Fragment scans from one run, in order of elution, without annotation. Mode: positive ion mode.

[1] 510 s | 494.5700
144.118 [9]
161.127 [9]
162.938 [9]
278.177 [12]
308.890 [9]
406.226 [9]
438.227 [17]
450.752 [10]
477.336 [9]
494.564 [100]

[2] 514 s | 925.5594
226.944 [18]
622.301 [9]
887.969 [9]
888.490 [12]
888.977 [14]
922.010 [100]
922.469 [10]
923.003 [18]
923.538 [9]
925.546 [90]

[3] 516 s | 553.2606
200.147 [7]
346.890 [10]
347.895 [8]
411.930 [8]
419.177 [9]
463.433 [7]
480.302 [12]
530.513 [10]
550.942 [8]
553.255 [100]

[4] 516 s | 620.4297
485.236 [29]
503.241 [55]
521.258 [32]
531.235 [91]
549.252 [39]
550.255 [64]
551.264 [100]
559.232 [53]
605.275 [48]
620.427 [85]

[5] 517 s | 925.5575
153.001 [4]
509.280 [5]
671.325 [5]
763.492 [5]
878.444 [4]
888.996 [4]
922.006 [34]
923.013 [11]
924.011 [6]
925.550 [100]

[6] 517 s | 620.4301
476.215 [38]
486.205 [33]
503.249 [47]
531.245 [83]
549.244 [34]
550.256 [100]
551.266 [72]
559.231 [85]
605.275 [57]
620.422 [73]

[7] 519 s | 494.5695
220.930 [6]
283.169 [7]
307.113 [7]
337.954 [6]
371.652 [6]
372.289 [6]
380.957 [7]
411.166 [7]
491.391 [8]
494.563 [100]

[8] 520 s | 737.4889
141.054 [25]
165.130 [33]
286.247 [27]
309.241 [30]
311.260 [39]
325.234 [42]
467.260 [100]
495.288 [26]
511.281 [63]
561.443 [27]

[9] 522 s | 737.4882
185.043 [6]
226.949 [15]
311.266 [10]
325.239 [8]
467.269 [6]
495.293 [7]
511.290 [10]
561.443 [13]
577.458 [6]
737.483 [100]

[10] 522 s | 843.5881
156.106 [11]
389.890 [10]
476.188 [10]
510.731 [10]
552.278 [10]
661.360 [11]
840.505 [11]
840.557 [13]
841.436 [15]
843.576 [100]

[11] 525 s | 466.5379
144.104 [5]
187.112 [5]
209.191 [5]
242.281 [6]
321.208 [8]
387.378 [6]
431.237 [6]
447.345 [5]
448.345 [11]
466.532 [100]

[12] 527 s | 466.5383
114.038 [7]
135.113 [7]
147.110 [8]
242.281 [7]
347.259 [8]
352.826 [7]
391.321 [9]
420.733 [7]
447.351 [14]
466.534 [100]

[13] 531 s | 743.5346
158.970 [2]
226.950 [2]
311.254 [7]
312.262 [3]
404.206 [2]
465.353 [2]
535.427 [3]
563.439 [3]
690.952 [2]
743.528 [100]

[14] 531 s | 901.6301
121.945 [14]
138.132 [12]
226.950 [14]
447.319 [15]
580.483 [14]
679.988 [13]
751.423 [12]
834.501 [12]
898.468 [12]
901.622 [100]

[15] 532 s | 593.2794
302.082 [12]
329.299 [12]
460.224 [12]
505.215 [15]
507.216 [16]
515.253 [12]
533.253 [48]
534.255 [15]
553.270 [12]
593.280 [100]

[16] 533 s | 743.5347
251.205 [2]
267.199 [2]
311.256 [5]
325.226 [2]
465.352 [3]
632.802 [2]
652.804 [2]
670.477 [2]
740.482 [5]
743.527 [100]

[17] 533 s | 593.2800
345.245 [15]
445.203 [18]
447.216 [13]
462.236 [15]
491.220 [18]
505.219 [17]
507.269 [12]
533.251 [33]
535.269 [22]
593.274 [100]

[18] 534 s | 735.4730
166.132 [2]
283.222 [2]
291.190 [3]
311.263 [2]
467.262 [7]
468.254 [3]
493.385 [2]
509.270 [10]
510.271 [3]
735.466 [100]

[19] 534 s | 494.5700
105.065 [6]
211.152 [6]
221.191 [6]
242.282 [6]
259.093 [6]
289.937 [5]
313.268 [5]
363.806 [6]
388.284 [5]
494.564 [100]

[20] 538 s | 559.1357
148.080 [1]
277.142 [1]
283.077 [1]
373.099 [1]
450.202 [1]
497.126 [1]
504.279 [1]
533.791 [1]
556.417 [2]
559.131 [100]

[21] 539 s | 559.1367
201.071 [1]
288.923 [1]
357.061 [1]
376.228 [1]
424.885 [1]
433.402 [1]
471.211 [1]
557.290 [1]
557.371 [1]
559.130 [100]

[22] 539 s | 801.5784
226.951 [1]
332.895 [1]
335.704 [1]
411.768 [1]
719.309 [1]
736.462 [1]
769.543 [1]
798.498 [1]
799.507 [1]
801.568 [100]

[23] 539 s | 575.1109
140.143 [9]
143.991 [8]
228.115 [9]
260.096 [8]
305.172 [8]
409.759 [8]
437.198 [10]
531.315 [8]
571.369 [11]
575.103 [100]

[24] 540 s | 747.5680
199.174 [12]
241.143 [18]
276.192 [11]
311.258 [19]
362.202 [14]
505.340 [11]
555.402 [15]
709.379 [100]
710.380 [43]
711.377 [36]

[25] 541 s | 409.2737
110.998 [6]
144.152 [8]
149.056 [6]
157.091 [7]
169.088 [6]
188.088 [7]
267.167 [11]
331.144 [7]
376.824 [6]
409.270 [100]

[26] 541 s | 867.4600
287.980 [7]
329.027 [7]
581.232 [20]
653.257 [11]
781.361 [11]
793.371 [14]
801.569 [100]
802.573 [47]
803.575 [19]
867.449 [50]

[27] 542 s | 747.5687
143.140 [9]
161.094 [9]
221.168 [10]
262.252 [9]
653.344 [11]
685.178 [9]
709.381 [100]
710.381 [26]
711.382 [32]
743.989 [9]

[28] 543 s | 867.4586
272.986 [17]
459.064 [15]
581.234 [47]
653.260 [31]
735.464 [13]
793.378 [33]
794.375 [16]
801.561 [28]
849.440 [16]
867.451 [100]

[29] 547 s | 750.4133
185.038 [7]
259.211 [7]
589.484 [8]
679.401 [13]
693.342 [10]
709.377 [100]
710.381 [26]
711.380 [37]
712.382 [24]
746.395 [7]

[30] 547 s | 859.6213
156.104 [1]
226.956 [1]
300.986 [1]
311.265 [2]
356.185 [1]
602.521 [1]
775.336 [1]
843.420 [2]
856.661 [1]
859.610 [100]

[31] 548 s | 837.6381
143.142 [57]
157.084 [100]
227.201 [41]
241.143 [46]
253.214 [45]
267.159 [42]
279.229 [39]
293.172 [26]
581.419 [27]
613.446 [60]

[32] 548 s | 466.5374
60.924 [5]
111.078 [5]
137.125 [5]
165.069 [4]
216.885 [5]
242.282 [5]
296.998 [5]
352.682 [6]
419.168 [5]
466.534 [100]

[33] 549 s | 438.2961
101.059 [5]
111.117 [5]
125.057 [7]
143.141 [11]
157.084 [8]
311.133 [5]
371.162 [5]
383.265 [5]
422.271 [5]
438.291 [100]

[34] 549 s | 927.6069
378.995 [6]
673.339 [5]
859.611 [100]
859.723 [5]
860.611 [44]
861.619 [13]
862.627 [5]
865.733 [5]
922.994 [6]
924.021 [5]

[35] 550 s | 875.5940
156.099 [18]
202.125 [10]
276.145 [11]
314.266 [11]
383.016 [12]
405.188 [11]
600.257 [12]
611.225 [11]
873.470 [16]
875.585 [100]

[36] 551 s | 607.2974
448.221 [1]
460.222 [2]
461.233 [2]
506.220 [1]
533.252 [11]
534.258 [3]
535.269 [8]
536.268 [2]
539.339 [3]
607.291 [100]

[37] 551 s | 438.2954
125.057 [10]
165.087 [7]
173.170 [12]
183.050 [8]
227.148 [8]
245.147 [7]
419.257 [8]
435.327 [8]
436.252 [8]
438.291 [100]

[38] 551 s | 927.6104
145.056 [11]
389.355 [8]
582.354 [8]
668.273 [9]
859.609 [100]
859.707 [11]
860.619 [41]
861.624 [10]
896.008 [8]
924.007 [8]

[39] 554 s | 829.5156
519.292 [11]
551.280 [6]
591.315 [6]
647.372 [6]
701.429 [8]
743.431 [9]
783.460 [8]
784.473 [9]
827.450 [21]
829.507 [100]

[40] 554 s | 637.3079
515.240 [13]
521.258 [20]
531.242 [15]
532.233 [13]
549.250 [34]
550.244 [20]
559.236 [19]
565.241 [42]
566.248 [16]
637.299 [100]

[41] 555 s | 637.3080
158.963 [69]
226.948 [89]
362.923 [100]
430.912 [61]
480.244 [52]
498.889 [71]
565.246 [95]
566.246 [60]
567.252 [69]
591.250 [47]

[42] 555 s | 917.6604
325.269 [6]
425.270 [4]
559.288 [4]
565.963 [6]
575.466 [5]
593.482 [5]
724.374 [4]
735.711 [4]
849.437 [6]
917.650 [100]

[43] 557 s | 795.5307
235.205 [3]
243.080 [4]
293.211 [4]
309.245 [5]
495.293 [8]
496.291 [5]
509.322 [4]
511.287 [57]
512.289 [12]
795.521 [100]

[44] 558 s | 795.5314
235.206 [4]
243.086 [4]
310.242 [3]
495.287 [13]
511.286 [74]
512.288 [18]
513.290 [4]
541.294 [3]
793.515 [5]
795.522 [100]

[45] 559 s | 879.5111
206.014 [28]
311.256 [21]
313.171 [22]
329.205 [36]
495.286 [20]
567.304 [19]
811.514 [100]
812.519 [72]
814.527 [22]
833.491 [26]

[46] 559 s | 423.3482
257.068 [7]
288.917 [7]
293.087 [7]
319.199 [7]
354.208 [8]
363.225 [7]
380.697 [7]
386.216 [8]
406.241 [10]
423.343 [100]

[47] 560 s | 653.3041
503.240 [14]
504.245 [5]
521.253 [9]
522.257 [4]
547.233 [4]
565.242 [100]
566.246 [37]
567.247 [7]
651.398 [5]
653.295 [96]

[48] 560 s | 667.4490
111.042 [7]
123.112 [7]
147.118 [8]
179.145 [7]
201.151 [7]
235.209 [7]
239.166 [7]
257.173 [22]
649.420 [10]
667.441 [100]

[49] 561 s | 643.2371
483.171 [5]
519.190 [6]
520.224 [5]
550.201 [5]
575.183 [5]
584.212 [6]
625.223 [7]
626.227 [6]
641.289 [7]
643.232 [100]

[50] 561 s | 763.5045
201.031 [40]
243.070 [38]
343.181 [44]
437.368 [64]
469.275 [100]
470.287 [69]
535.279 [41]
609.827 [45]
679.399 [75]
761.474 [74]

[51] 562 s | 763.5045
285.242 [6]
317.206 [6]
325.277 [6]
447.300 [4]
469.276 [7]
470.286 [8]
535.289 [7]
694.414 [4]
761.490 [4]
763.496 [100]

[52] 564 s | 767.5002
185.040 [15]
301.089 [19]
373.110 [13]
385.182 [16]
509.308 [16]
581.328 [14]
693.416 [14]
763.499 [13]
764.502 [14]
767.489 [100]

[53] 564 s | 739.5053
275.201 [15]
285.241 [36]
286.241 [11]
349.234 [11]
469.273 [11]
479.367 [10]
511.294 [17]
559.431 [18]
737.468 [10]
739.497 [100]

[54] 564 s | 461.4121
105.952 [9]
146.115 [8]
394.244 [9]
398.254 [8]
414.219 [8]
415.220 [9]
446.367 [8]
459.316 [8]
459.758 [9]
461.409 [100]

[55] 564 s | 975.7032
226.951 [7]
288.927 [4]
411.223 [4]
634.866 [4]
767.487 [5]
811.509 [5]
842.424 [4]
905.538 [5]
972.627 [4]
975.694 [100]

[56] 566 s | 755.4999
315.104 [12]
413.215 [18]
469.277 [21]
541.298 [30]
542.301 [13]
597.357 [12]
710.384 [15]
711.382 [19]
712.381 [11]
755.490 [100]

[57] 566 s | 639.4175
139.113 [18]
311.254 [17]
325.274 [35]
363.248 [19]
437.293 [31]
479.367 [22]
503.238 [27]
621.403 [23]
623.414 [22]
639.409 [100]

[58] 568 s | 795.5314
261.181 [6]
321.202 [8]
322.206 [5]
323.217 [10]
473.309 [6]
495.292 [47]
496.295 [9]
509.271 [34]
510.270 [10]
793.504 [100]

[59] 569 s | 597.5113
241.177 [7]
373.182 [7]
558.435 [6]
593.474 [8]
594.481 [13]
595.281 [18]
595.358 [7]
595.468 [9]
595.855 [7]
597.505 [100]

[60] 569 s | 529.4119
170.134 [8]
174.138 [7]
277.179 [10]
386.223 [7]
474.205 [8]
491.325 [9]
499.458 [9]
527.328 [7]
527.440 [7]
529.406 [100]

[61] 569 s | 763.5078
325.269 [9]
509.306 [20]
511.290 [10]
693.418 [100]
694.426 [20]
695.511 [9]
749.481 [12]
759.503 [10]
761.478 [26]
763.499 [38]

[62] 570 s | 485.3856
218.008 [73]
227.067 [75]
354.170 [79]
369.254 [100]
383.163 [67]
404.774 [81]
415.305 [87]
442.134 [65]
468.376 [76]
482.340 [67]

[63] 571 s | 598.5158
155.103 [30]
285.239 [41]
373.189 [46]
450.237 [27]
451.214 [33]
549.239 [29]
550.255 [49]
595.291 [64]
596.293 [100]
596.619 [22]

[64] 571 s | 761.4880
311.255 [96]
469.266 [44]
495.288 [90]
511.282 [50]
683.430 [52]
693.413 [49]
695.519 [48]
757.491 [48]
758.499 [43]
761.480 [100]

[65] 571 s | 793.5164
243.080 [1]
291.194 [1]
311.257 [1]
321.201 [2]
495.291 [3]
496.294 [1]
509.270 [31]
510.273 [6]
511.275 [2]
793.508 [100]

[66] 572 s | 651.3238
311.258 [18]
485.229 [15]
503.240 [12]
531.235 [22]
549.248 [30]
550.251 [23]
559.232 [26]
605.270 [14]
637.428 [19]
651.314 [100]

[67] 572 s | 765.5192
325.231 [6]
495.293 [15]
496.289 [6]
511.285 [16]
512.291 [6]
693.416 [13]
761.472 [4]
762.487 [7]
763.502 [8]
765.511 [100]

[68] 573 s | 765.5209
238.225 [3]
243.080 [4]
311.260 [4]
495.292 [11]
496.295 [6]
511.285 [13]
512.289 [4]
591.460 [3]
763.492 [9]
765.511 [100]

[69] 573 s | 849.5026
495.292 [17]
527.283 [23]
535.283 [19]
567.307 [25]
609.354 [16]
781.507 [100]
782.508 [75]
783.509 [25]
803.484 [61]
804.492 [23]

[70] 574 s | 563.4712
111.119 [20]
135.113 [26]
189.162 [38]
190.165 [22]
207.173 [20]
471.421 [44]
545.452 [100]
546.459 [52]
547.464 [21]
561.449 [29]

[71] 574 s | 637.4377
257.174 [8]
258.177 [3]
345.244 [6]
363.252 [6]
437.292 [4]
577.304 [5]
601.407 [4]
602.419 [5]
619.414 [4]
637.431 [100]

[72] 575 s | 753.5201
311.258 [49]
653.385 [30]
709.381 [100]
710.384 [79]
711.381 [96]
712.384 [38]
713.390 [20]
749.483 [39]
750.485 [32]
751.489 [22]

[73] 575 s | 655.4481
257.175 [52]
311.256 [56]
401.217 [43]
493.386 [76]
494.390 [44]
565.252 [25]
637.426 [100]
638.437 [48]
653.299 [28]
655.441 [46]

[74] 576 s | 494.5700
91.051 [1]
226.951 [4]
242.285 [2]
270.312 [1]
401.342 [2]
475.378 [7]
476.377 [3]
477.384 [2]
492.547 [1]
494.565 [100]

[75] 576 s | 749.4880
263.159 [6]
481.237 [6]
509.309 [13]
693.358 [9]
695.339 [5]
709.381 [100]
710.384 [40]
711.380 [54]
712.387 [21]
749.480 [62]

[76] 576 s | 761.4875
233.190 [7]
311.255 [24]
312.262 [9]
315.193 [8]
469.280 [22]
495.297 [14]
496.302 [7]
533.269 [7]
580.462 [8]
761.480 [100]

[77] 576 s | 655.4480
257.175 [29]
311.256 [26]
401.216 [24]
493.388 [57]
565.242 [26]
566.249 [19]
637.431 [62]
638.432 [42]
653.297 [100]
655.443 [33]

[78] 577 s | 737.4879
257.174 [12]
285.241 [16]
311.256 [25]
325.239 [14]
469.274 [10]
493.390 [13]
509.267 [13]
559.439 [19]
723.497 [9]
737.481 [100]

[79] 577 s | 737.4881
257.173 [5]
285.242 [7]
311.258 [14]
325.237 [6]
469.277 [6]
493.390 [8]
509.269 [8]
559.436 [7]
561.452 [6]
737.482 [100]

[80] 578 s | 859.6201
326.132 [8]
356.990 [8]
399.757 [10]
495.295 [10]
777.463 [8]
788.719 [8]
793.506 [16]
794.508 [14]
795.515 [10]
859.611 [100]

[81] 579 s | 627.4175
229.143 [29]
311.255 [69]
312.262 [15]
373.184 [34]
465.356 [38]
466.362 [17]
591.391 [14]
609.398 [100]
610.400 [35]
627.409 [20]

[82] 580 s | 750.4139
681.412 [3]
693.351 [3]
709.380 [100]
710.382 [31]
711.379 [45]
712.382 [18]
713.383 [4]
750.408 [4]

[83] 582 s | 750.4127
309.205 [4]
681.419 [4]
693.347 [7]
694.359 [6]
709.378 [100]
710.380 [63]
711.380 [61]
711.473 [5]
712.378 [27]
713.382 [8]

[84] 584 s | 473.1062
116.051 [19]
116.067 [10]
128.143 [12]
172.115 [48]
173.112 [11]
174.112 [11]
268.030 [14]
471.104 [100]
471.338 [11]
473.102 [79]

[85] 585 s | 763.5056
291.189 [2]
311.256 [2]
312.263 [1]
495.291 [7]
496.292 [2]
509.272 [7]
510.270 [1]
601.446 [1]
761.492 [1]
763.497 [100]

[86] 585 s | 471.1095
116.050 [93]
172.112 [100]
173.122 [45]
200.952 [44]
268.026 [43]
277.181 [41]
422.806 [47]
468.359 [49]
468.536 [99]
469.467 [46]

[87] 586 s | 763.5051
251.198 [1]
291.191 [2]
311.259 [1]
495.294 [5]
496.294 [2]
509.271 [6]
510.274 [2]
601.433 [1]
763.499 [100]

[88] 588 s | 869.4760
109.100 [13]
270.988 [18]
329.032 [14]
583.255 [21]
655.272 [38]
656.271 [19]
670.298 [15]
697.328 [28]
795.394 [20]
869.466 [100]

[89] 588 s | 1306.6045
158.964 [10]
566.284 [8]
609.308 [7]
635.276 [13]
636.287 [11]
653.297 [100]
654.298 [43]
655.301 [12]
1168.868 [7]
1303.730 [7]

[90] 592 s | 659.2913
537.225 [4]
583.265 [6]
599.261 [17]
600.270 [9]
619.292 [3]
620.292 [5]
627.258 [5]
628.260 [5]
641.269 [9]
659.283 [100]

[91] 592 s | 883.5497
347.085 [3]
473.105 [3]
538.442 [3]
629.322 [5]
657.347 [17]
658.351 [8]
721.483 [7]
722.490 [2]
881.552 [3]
883.538 [100]

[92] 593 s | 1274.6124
559.265 [7]
619.289 [21]
620.291 [8]
637.300 [100]
638.304 [36]
639.306 [11]

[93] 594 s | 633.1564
459.214 [7]
473.232 [10]
486.205 [6]
503.243 [8]
549.284 [13]
559.270 [100]
560.272 [11]
587.263 [27]
619.290 [33]
633.149 [39]

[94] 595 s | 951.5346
245.100 [9]
302.072 [10]
629.317 [13]
630.339 [10]
657.346 [19]
671.141 [11]
883.538 [100]
884.543 [56]
885.537 [9]
905.516 [9]

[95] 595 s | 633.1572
373.098 [2]
473.234 [2]
485.233 [2]
503.253 [2]
549.286 [2]
559.268 [13]
560.271 [2]
587.264 [4]
619.291 [13]
633.151 [100]

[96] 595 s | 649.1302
421.232 [8]
451.196 [8]
520.253 [7]
551.262 [9]
566.288 [9]
567.281 [9]
575.264 [10]
593.276 [8]
647.464 [11]
649.124 [100]

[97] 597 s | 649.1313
442.875 [11]
492.257 [9]
506.396 [11]
521.293 [10]
562.267 [12]
566.281 [18]
593.267 [10]
635.292 [12]
647.448 [12]
649.123 [100]

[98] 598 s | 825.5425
509.308 [25]
510.310 [7]
581.323 [3]
583.309 [10]
584.311 [4]
598.326 [3]
651.407 [7]
652.411 [5]
667.402 [3]
825.533 [100]

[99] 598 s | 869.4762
270.982 [19]
583.251 [34]
584.250 [10]
655.270 [35]
725.346 [10]
795.391 [22]
796.398 [20]
797.398 [10]
851.448 [11]
869.465 [100]

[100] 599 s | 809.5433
226.951 [13]
313.269 [20]
323.214 [15]
495.291 [19]
509.308 [60]
510.312 [18]
709.401 [15]
711.418 [14]
807.516 [35]
809.537 [100]

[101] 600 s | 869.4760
270.983 [11]
286.977 [11]
301.211 [11]
499.158 [11]
583.250 [19]
655.271 [20]
697.318 [15]
795.395 [29]
796.398 [12]
869.467 [100]

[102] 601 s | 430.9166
133.095 [12]
158.963 [20]
197.117 [19]
226.950 [100]
311.266 [12]
365.806 [11]
375.164 [11]
409.238 [14]
428.236 [11]
429.328 [54]

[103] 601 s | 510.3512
172.119 [8]
304.895 [8]
441.265 [11]
473.097 [11]
499.854 [10]
500.359 [12]
507.409 [8]
508.391 [9]
508.582 [100]
510.344 [84]

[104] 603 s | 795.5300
313.275 [5]
509.310 [11]
510.304 [6]
511.286 [16]
540.280 [7]
581.331 [8]
582.342 [6]
623.388 [7]
793.509 [21]
795.520 [100]

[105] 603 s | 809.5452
313.271 [8]
325.239 [7]
495.294 [8]
509.309 [42]
510.308 [10]
527.282 [6]
554.324 [4]
563.459 [4]
807.522 [33]
809.538 [100]

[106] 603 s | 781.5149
226.955 [15]
495.295 [15]
567.308 [16]
619.290 [17]
679.392 [14]
707.432 [41]
708.453 [18]
777.508 [14]
779.504 [36]
781.504 [100]

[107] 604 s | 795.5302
185.036 [4]
313.270 [3]
413.213 [4]
509.310 [5]
511.291 [11]
581.333 [9]
582.328 [3]
721.460 [4]
793.500 [10]
795.522 [100]

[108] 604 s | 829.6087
509.314 [16]
587.459 [13]
603.462 [8]
723.425 [18]
724.438 [17]
813.477 [11]
825.536 [15]
826.536 [26]
827.540 [9]
829.601 [100]

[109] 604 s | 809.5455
313.273 [12]
321.200 [17]
323.216 [10]
325.264 [10]
495.293 [19]
509.309 [67]
510.307 [24]
527.277 [28]
807.527 [41]
809.539 [100]

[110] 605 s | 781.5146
325.275 [49]
559.270 [22]
560.271 [11]
568.323 [12]
605.477 [18]
619.286 [20]
679.403 [14]
778.565 [11]
779.518 [36]
781.506 [100]

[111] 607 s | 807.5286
251.200 [14]
313.276 [15]
325.236 [12]
335.216 [11]
495.292 [12]
509.307 [24]
527.285 [13]
563.464 [23]
581.476 [13]
807.525 [100]

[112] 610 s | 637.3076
119.085 [71]
226.952 [70]
325.275 [56]
362.927 [89]
430.908 [63]
459.212 [57]
559.270 [100]
587.257 [57]
623.413 [96]
634.153 [55]

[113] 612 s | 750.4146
693.349 [3]
709.380 [100]
710.383 [41]
711.381 [48]
712.381 [20]
713.390 [5]
750.407 [3]

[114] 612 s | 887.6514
330.271 [6]
366.902 [4]
413.175 [5]
417.259 [5]
422.156 [5]
494.558 [4]
812.370 [5]
841.478 [6]
883.536 [7]
887.643 [100]

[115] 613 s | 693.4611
203.054 [8]
252.124 [8]
419.800 [8]
467.257 [23]
468.260 [7]
495.285 [8]
520.238 [9]
521.241 [8]
690.778 [8]
693.452 [100]

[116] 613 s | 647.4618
473.232 [30]
485.227 [15]
515.250 [17]
559.271 [100]
560.272 [31]
578.289 [19]
587.268 [15]
605.272 [19]
633.306 [54]
647.462 [30]

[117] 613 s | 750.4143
693.345 [3]
709.381 [100]
710.384 [36]
711.380 [38]
712.382 [14]
713.387 [2]

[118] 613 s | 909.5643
226.950 [7]
365.103 [3]
405.133 [2]
469.278 [3]
631.328 [16]
632.338 [6]
681.341 [8]
682.354 [5]
747.509 [2]
909.554 [100]

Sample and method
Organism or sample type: Cyanobacteria
Mass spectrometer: maXis
Preparation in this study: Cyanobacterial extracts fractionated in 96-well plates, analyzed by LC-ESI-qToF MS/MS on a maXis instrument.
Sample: method: LC-ESI-qToF MS/MS, maXis
Study: Cyanobacteria
